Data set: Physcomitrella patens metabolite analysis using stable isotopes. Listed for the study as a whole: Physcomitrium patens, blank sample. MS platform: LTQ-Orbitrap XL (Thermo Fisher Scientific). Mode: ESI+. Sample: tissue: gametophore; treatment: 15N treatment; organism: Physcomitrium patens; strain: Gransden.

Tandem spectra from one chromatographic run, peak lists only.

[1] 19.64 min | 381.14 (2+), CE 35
Product m/z    norm. int.
372.27         100
367.29         9
247.10         2

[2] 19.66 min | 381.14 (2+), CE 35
Product m/z    norm. int.
372.08         100
370.90         43
372.73         21
367.08         6
365.84         3
247.16         2

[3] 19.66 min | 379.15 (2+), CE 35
Product m/z    norm. int.
370.09         100
364.99         6
318.15         2

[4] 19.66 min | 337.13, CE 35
Product m/z    norm. int.
207.04         100
189.08         60
319.11         7

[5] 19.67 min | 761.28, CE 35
Product m/z    norm. int.
743.28         100
639.13         67
742.39         56
621.26         25
638.31         22
725.22         7
611.26         7
593.24         7
715.22         6
620.36         6
475.29         5
595.20         5
501.13         4
483.32         4

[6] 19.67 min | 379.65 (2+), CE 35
Product m/z    norm. int.
370.33         100
365.14         4

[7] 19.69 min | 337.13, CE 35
Product m/z    norm. int.
207.09         100
189.11         71
206.17         20
188.23         14
208.09         11
190.16         7
319.18         7
205.19         6
318.24         2

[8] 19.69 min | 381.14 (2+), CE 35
Product m/z    norm. int.
372.00         100
367.17         5
366.56         2
320.30         2

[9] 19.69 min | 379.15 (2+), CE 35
Product m/z    norm. int.
370.07         100
365.01         7
370.76         3
319.13         2

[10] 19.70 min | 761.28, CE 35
Product m/z    norm. int.
743.20         100
639.14         53
742.25         35
638.28         21
621.22         20
725.29         6
620.23         6
611.29         6
593.21         5
595.29         4
715.29         4
475.28         3
483.20         3
733.35         3

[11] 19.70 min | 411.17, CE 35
Product m/z    norm. int.
271.04         100
392.92         17
253.12         6
401.94         4
374.91         2

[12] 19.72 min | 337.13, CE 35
Product m/z    norm. int.
207.07         100
189.10         75
206.09         21
208.13         11
188.10         10
190.18         9
319.18         7
205.09         4

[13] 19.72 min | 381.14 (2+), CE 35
Product m/z    norm. int.
372.02         100
367.11         5

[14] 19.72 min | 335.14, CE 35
Product m/z    norm. int.
205.06         100
188.13         66
317.10         8
206.05         6

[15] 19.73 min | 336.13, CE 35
Product m/z    norm. int.
206.04         100
189.16         41
188.09         41
205.31         17
207.07         16
318.03         8

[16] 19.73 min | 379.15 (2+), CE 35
Product m/z    norm. int.
370.03         100
365.44         2

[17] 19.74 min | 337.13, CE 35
Product m/z    norm. int.
207.07         100
189.07         76
206.07         19
208.17         12
188.11         11
190.07         8
319.15         7
205.20         5

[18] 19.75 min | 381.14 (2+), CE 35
Product m/z    norm. int.
372.00         100
367.00         4
372.63         2

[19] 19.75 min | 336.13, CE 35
Product m/z    norm. int.
206.08         100
188.15         46
189.12         39
205.31         21
207.16         16
318.13         7

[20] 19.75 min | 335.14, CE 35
Product m/z    norm. int.
205.10         100
188.06         65
317.15         6
206.19         6
289.10         2

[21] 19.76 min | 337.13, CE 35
Product m/z    norm. int.
208.09         100
190.15         59
207.06         44
189.15         33
320.17         10
206.44         4

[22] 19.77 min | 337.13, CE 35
Product m/z    norm. int.
207.07         100
189.12         76
206.07         19
188.28         16
208.12         12
190.05         9
319.17         7
205.16         5

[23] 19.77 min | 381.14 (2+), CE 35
Product m/z    norm. int.
372.02         100
367.03         3
372.68         2

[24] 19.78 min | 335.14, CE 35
Product m/z    norm. int.
205.10         100
188.08         65
317.19         7
206.19         6
289.15         4

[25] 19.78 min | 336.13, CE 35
Product m/z    norm. int.
206.05         100
188.09         39
189.10         38
207.17         15
205.09         11
318.07         7

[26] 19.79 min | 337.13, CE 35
Product m/z    norm. int.
208.04         100
190.09         62
207.02         49
189.03         33
320.14         8

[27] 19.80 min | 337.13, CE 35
Product m/z    norm. int.
207.11         100
189.13         71
206.08         21
188.24         14
208.12         9
190.06         8
319.16         7
205.13         5

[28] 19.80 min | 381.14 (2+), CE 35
Product m/z    norm. int.
372.01         100
367.01         3

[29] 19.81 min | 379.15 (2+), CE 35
Product m/z    norm. int.
370.05         100
370.76         3
319.25         2

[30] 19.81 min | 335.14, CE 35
Product m/z    norm. int.
205.08         100
188.11         66
289.13         12
317.13         8
206.18         7
271.17         2

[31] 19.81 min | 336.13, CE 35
Product m/z    norm. int.
206.09         100
188.08         49
189.14         42
205.29         26
207.06         17
318.20         7
289.11         3
290.11         2

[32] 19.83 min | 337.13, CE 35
Product m/z    norm. int.
207.12         100
189.09         77
206.10         24
188.10         11
319.15         9
208.19         9
190.08         8
205.09         4

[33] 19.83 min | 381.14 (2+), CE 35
Product m/z    norm. int.
371.98         100
367.02         3
320.02         2

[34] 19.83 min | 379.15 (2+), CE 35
Product m/z    norm. int.
370.03         100
370.81         3
319.24         2
365.11         2

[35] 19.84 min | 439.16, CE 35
Product m/z    norm. int.
397.21         100
421.15         75
281.09         63
299.05         48
393.23         29
291.12         29
309.11         11
301.13         11
403.15         9
379.19         8
273.15         8
420.42         7
253.21         6
396.34         6

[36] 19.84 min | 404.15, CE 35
Product m/z    norm. int.
332.94         100
369.03         94
351.03         47
247.08         38
205.12         36
229.08         34
189.03         20
315.04         17
187.10         11
394.47         8
249.01         7
231.10         6
385.24         6
211.13         6

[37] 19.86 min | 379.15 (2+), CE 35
Product m/z    norm. int.
370.11         100
370.95         32
319.22         3
365.09         3
318.31         2

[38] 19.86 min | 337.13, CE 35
Product m/z    norm. int.
207.08         100
189.09         60
319.12         9

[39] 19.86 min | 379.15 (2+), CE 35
Product m/z    norm. int.
371.95         100
367.25         5
320.05         3
366.47         2
175.18         2

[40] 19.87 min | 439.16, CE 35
Product m/z    norm. int.
397.14         100
421.12         75
281.02         53
299.15         47
291.14         26
393.19         26
309.12         14
301.17         10
273.14         8
403.17         7
379.32         6
377.18         6
253.20         6
392.55         4

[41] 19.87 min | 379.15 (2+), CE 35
Product m/z    norm. int.
370.34         100
365.14         3
319.21         3
318.43         2

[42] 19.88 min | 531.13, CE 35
Product m/z    norm. int.
395.05         100
513.11         70
512.37         20
377.13         14
283.00         14
495.00         13
503.28         12
520.95         10
511.38         8
521.75         5
407.16         5
522.35         4
502.44         4
383.19         4

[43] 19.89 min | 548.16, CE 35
Product m/z    norm. int.
395.04         100
512.89         45
530.55         26
377.06         23
282.77         14
495.04         9
477.05         5
529.34         4
282.10         3

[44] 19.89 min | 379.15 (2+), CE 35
Product m/z    norm. int.
370.04         100
365.07         9
319.18         5
361.15         4
318.12         4
370.72         3
174.06         3

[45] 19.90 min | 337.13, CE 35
Product m/z    norm. int.
207.04         100
189.10         62
319.12         10
328.03         3

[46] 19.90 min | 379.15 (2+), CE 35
Product m/z    norm. int.
371.95         100
175.09         17
367.18         16
319.94         8
147.09         8
366.56         6
353.26         5
311.11         4
203.07         4
335.30         3
363.16         3
372.78         3
193.07         2
358.21         2

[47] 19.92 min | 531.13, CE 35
Product m/z    norm. int.
395.05         100
512.89         91
377.08         18
494.98         14
282.95         13
503.25         8
521.59         7
511.37         5
520.38         4
282.32         4
383.17         3
502.33         3
522.98         3
501.25         3

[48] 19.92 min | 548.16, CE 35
Product m/z    norm. int.
395.01         100
513.03         39
377.08         24
530.72         18
282.89         14
494.97         9
530.08         6
512.03         4
529.20         3
477.19         3

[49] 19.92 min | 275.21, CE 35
Product m/z    norm. int.
115.07         100
187.14         72
229.20         59
87.00          48
131.06         47
113.12         39
133.13         37
257.13         30
169.15         13
215.18         5
173.08         3
196.87         2
239.14         2

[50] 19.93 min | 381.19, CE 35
Product m/z    norm. int.
372.03         100
366.99         24
175.02         17
147.14         9
320.08         7
353.34         6
203.10         5
363.18         4
311.19         3
335.43         3
221.16         2
193.03         2
372.76         2
367.71         2

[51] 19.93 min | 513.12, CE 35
Product m/z    norm. int.
265.12         100
495.14         51
147.06         27
377.06         21
409.21         16
395.18         14
231.07         9
476.99         7
494.52         5
503.85         4
394.52         4
227.06         3
427.05         3
469.03         3

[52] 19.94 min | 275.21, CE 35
Product m/z    norm. int.
186.97         100
87.06          82
133.16         69
131.16         66
229.23         60
113.13         60
115.11         39
169.03         21
257.22         15
132.34         13
188.01         10
228.21         9
230.31         9
197.02         7

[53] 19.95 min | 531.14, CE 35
Product m/z    norm. int.
513.09         100
503.27         77
394.98         52
522.07         24
485.16         9
487.44         9
494.87         9
377.12         8
499.15         7
282.88         7
401.18         5
508.94         4
383.09         3
369.12         2

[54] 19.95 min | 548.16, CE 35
Product m/z    norm. int.
395.02         100
513.07         34
377.19         24
530.66         22
282.89         13
495.06         10
512.28         6
477.10         4
529.91         3
282.01         2

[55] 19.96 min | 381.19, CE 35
Product m/z    norm. int.
372.02         100
367.08         28
175.08         11
147.00         6
320.35         6
372.72         5
367.73         4
353.28         3
358.17         3
221.21         2
335.22         2
363.17         2

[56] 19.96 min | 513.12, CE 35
Product m/z    norm. int.
265.10         100
495.10         55
147.15         28
377.18         25
395.13         19
409.17         15
231.09         9
477.02         8
427.21         4
503.37         3
469.07         3
227.11         3
289.18         3
504.33         2

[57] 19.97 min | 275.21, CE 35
Product m/z    norm. int.
187.14         100
87.08          60
229.31         53
131.06         49
112.97         48
133.06         47
230.29         12
228.40         10
169.09         9
188.13         7
186.13         7
215.08         7
83.08          5
132.09         5

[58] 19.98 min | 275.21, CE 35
Product m/z    norm. int.
188.12         100
230.27         88
87.04          66
131.06         60
187.18         53
133.07         43
113.07         40
132.12         38
134.14         36
114.01         36
88.04          35
170.15         16
216.13         11
169.12         10

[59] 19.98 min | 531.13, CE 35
Product m/z    norm. int.
513.06         100
503.14         88
395.17         38
522.19         24
487.34         13
485.11         11
282.77         8
377.05         7
394.53         6
499.14         5
521.53         5
495.23         5
494.61         4
499.93         4

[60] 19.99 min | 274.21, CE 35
Product m/z    norm. int.
187.18         100
228.23         94
186.12         89
112.02         61
86.08          61
130.08         60
113.11         48
87.13          48
133.14         47
132.10         47
131.04         44
227.16         24
168.16         15
169.18         10

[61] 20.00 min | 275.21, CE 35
Product m/z    norm. int.
187.11         100
131.05         75
87.07          74
229.27         65
113.03         64
133.15         59
169.10         19
215.10         12
188.24         11
132.18         10
230.32         8
134.25         7
173.28         7
88.16          6

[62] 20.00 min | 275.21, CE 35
Product m/z    norm. int.
188.17         100
230.32         94
87.07          60
131.09         50
113.10         43
132.09         42
133.07         35
187.07         34
88.16          34
134.18         32
114.07         25
170.20         18
216.14         11
229.24         8

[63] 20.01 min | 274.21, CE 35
Product m/z    norm. int.
186.05         100
187.07         88
228.23         79
86.08          68
132.11         57
129.99         57
87.04          57
131.09         57
113.02         48
112.02         47
133.11         39
227.30         34
168.20         15
169.20         12

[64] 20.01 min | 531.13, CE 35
Product m/z    norm. int.
503.32         100
513.30         83
395.01         64
512.66         35
522.00         28
502.61         22
485.32         11
487.28         9
282.93         8
495.31         8
377.20         8
401.10         7
499.33         5
469.11         5

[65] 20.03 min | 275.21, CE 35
Product m/z    norm. int.
187.03         100
87.01          77
131.16         76
229.23         60
133.06         59
113.09         56
169.06         16
188.19         14
230.34         14
215.11         11
130.15         10
88.18          9
228.23         9
132.04         8

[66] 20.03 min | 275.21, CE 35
Product m/z    norm. int.
230.30         100
188.12         99
87.01          64
113.04         54
132.04         50
131.04         48
187.18         47
114.10         41
133.19         41
88.05          39
134.16         35
170.14         11
229.24         9
216.23         9

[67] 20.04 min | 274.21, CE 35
Product m/z    norm. int.
187.15         100
228.27         78
186.10         60
113.14         59
131.04         56
87.09          50
133.20         45
130.09         38
112.02         36
132.14         31
86.06          31
227.36         19
169.12         17
168.36         12

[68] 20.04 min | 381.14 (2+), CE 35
Product m/z    norm. int.
371.94         100
367.05         46
320.27         9
358.10         5
372.72         4
306.23         4
367.70         4
319.57         3
175.14         3
311.30         3
639.17         2
344.11         2

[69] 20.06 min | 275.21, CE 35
Product m/z    norm. int.
187.06         100
87.13          60
229.24         54
131.01         54
113.05         53
133.17         49
169.05         15
228.52         10
230.32         9
132.22         9
188.23         9
215.07         7
173.17         6
86.00          5

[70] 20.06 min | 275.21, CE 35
Product m/z    norm. int.
188.19         100
230.28         95
87.07          58
131.03         56
187.08         53
133.18         44
113.08         42
88.14          36
114.10         34
132.10         33
134.15         26
170.04         15
229.27         13
169.12         13

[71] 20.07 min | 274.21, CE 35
Product m/z    norm. int.
228.27         100
186.07         100
187.16         88
86.05          67
130.09         59
87.06          59
132.07         56
111.97         56
113.16         46
131.09         45
133.13         34
227.19         31
169.19         10
195.92         8

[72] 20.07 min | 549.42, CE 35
Product m/z    norm. int.
275.28         100
274.48         12
395.11         2
276.25         2

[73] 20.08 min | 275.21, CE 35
Product m/z    norm. int.
187.13         100
229.29         90
87.05          86
113.09         67
131.17         65
133.18         51
130.55         20
230.30         14
169.22         14
132.35         11
215.22         11
186.17         9
188.17         9
228.26         8

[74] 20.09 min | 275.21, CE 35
Product m/z    norm. int.
188.19         100
230.19         72
87.09          51
131.03         44
133.14         37
132.07         37
112.98         35
88.11          34
187.07         31
113.99         27
134.16         25
229.14         12
216.18         12
170.15         11

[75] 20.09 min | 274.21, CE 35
Product m/z    norm. int.
186.14         100
228.33         85
187.17         71
130.01         61
132.08         60
131.05         54
86.10          54
87.13          48
112.12         45
113.06         43
133.10         38
227.19         31
168.04         17
169.20         10

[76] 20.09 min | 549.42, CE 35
Product m/z    norm. int.
275.14         100
276.23         3
395.08         2

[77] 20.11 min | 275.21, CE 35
Product m/z    norm. int.
187.09         100
87.06          83
229.32         82
131.10         81
133.05         73
113.10         61
228.21         18
169.14         14
188.06         13
186.15         11
132.20         11
86.08          10
230.21         10
215.20         7

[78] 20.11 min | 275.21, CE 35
Product m/z    norm. int.
188.14         100
230.31         93
87.02          57
113.09         49
187.09         45
131.03         42
132.11         36
133.25         36
134.21         28
114.05         26
88.08          22
216.22         12
170.07         11
169.08         6

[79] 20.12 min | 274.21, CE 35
Product m/z    norm. int.
186.15         100
228.37         98
187.13         80
130.07         61
86.06          60
131.09         56
112.08         51
132.12         48
113.13         45
87.15          43
133.06         38
227.25         27
168.12         19
169.13         14

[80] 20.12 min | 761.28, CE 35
Product m/z    norm. int.
743.27         100
639.13         72
742.45         54
621.25         34
638.33         29
725.37         18
483.22         11
715.29         9
620.38         9
611.32         8
475.26         7
724.42         7
595.15         6
593.32         5

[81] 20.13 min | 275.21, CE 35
Product m/z    norm. int.
187.11         100
87.00          79
113.15         68
133.11         60
131.14         60
229.18         50
228.33         15
230.34         13
169.06         11
188.17         11
130.24         10
112.45         8
132.11         7
215.18         7

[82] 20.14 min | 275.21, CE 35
Product m/z    norm. int.
188.19         100
230.32         87
87.03          66
131.08         66
88.11          52
113.04         49
187.13         46
133.09         40
132.17         40
114.05         36
134.07         29
229.59         15
186.46         11
170.11         10

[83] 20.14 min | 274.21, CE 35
Product m/z    norm. int.
186.17         100
228.34         86
187.11         85
133.20         54
87.14          51
113.05         50
131.10         48
86.04          45
112.03         43
132.09         43
130.12         36
227.40         27
169.10         13
168.08         8

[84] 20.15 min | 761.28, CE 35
Product m/z    norm. int.
743.23         100
639.17         59
742.24         31
621.20         30
638.37         23
725.35         16
483.17         9
715.25         9
611.19         6
620.13         6
595.26         6
724.32         5
475.37         5
593.28         4

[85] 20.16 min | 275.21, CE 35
Product m/z    norm. int.
229.31         100
187.02         94
86.96          75
113.08         68
131.10         59
133.17         31
130.45         27
188.15         21
132.56         20
228.26         18
230.36         14
169.19         11
134.24         8
214.97         7

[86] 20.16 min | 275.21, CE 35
Product m/z    norm. int.
188.10         100
230.29         73
87.13          48
187.09         45
133.09         44
131.07         38
113.07         37
134.05         36
132.12         33
88.10          33
114.09         31
170.16         17
229.57         11
216.14         7

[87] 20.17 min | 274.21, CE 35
Product m/z    norm. int.
186.07         100
187.12         95
228.29         86
113.15         68
86.18          65
87.06          61
130.03         57
132.16         57
112.03         54
133.04         50
131.12         45
227.29         33
169.07         20
168.11         14

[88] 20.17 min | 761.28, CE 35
Product m/z    norm. int.
743.22         100
639.22         60
742.23         32
621.23         27
638.35         19
725.40         16
715.25         11
483.24         9
620.47         8
611.20         7
475.31         6
595.21         4
724.27         4
593.24         4

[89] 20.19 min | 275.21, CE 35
Product m/z    norm. int.
187.06         100
87.14          81
131.05         76
113.07         66
229.23         65
133.18         55
169.11         16
228.19         12
215.13         10
188.13         9
132.14         7
230.24         6
86.25          5
113.97         5

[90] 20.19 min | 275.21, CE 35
Product m/z    norm. int.
188.20         100
230.37         87
133.12         61
87.02          57
113.03         56
114.02         53
187.22         52
131.03         52
132.04         48
88.09          39
134.08         37
229.69         36
170.19         14
169.58         13

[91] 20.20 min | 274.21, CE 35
Product m/z    norm. int.
186.12         100
187.11         79
228.30         64
86.08          63
130.04         62
112.06         58
131.06         44
132.03         42
87.08          39
227.26         39
113.10         35
133.17         30
168.07         18
214.13         13
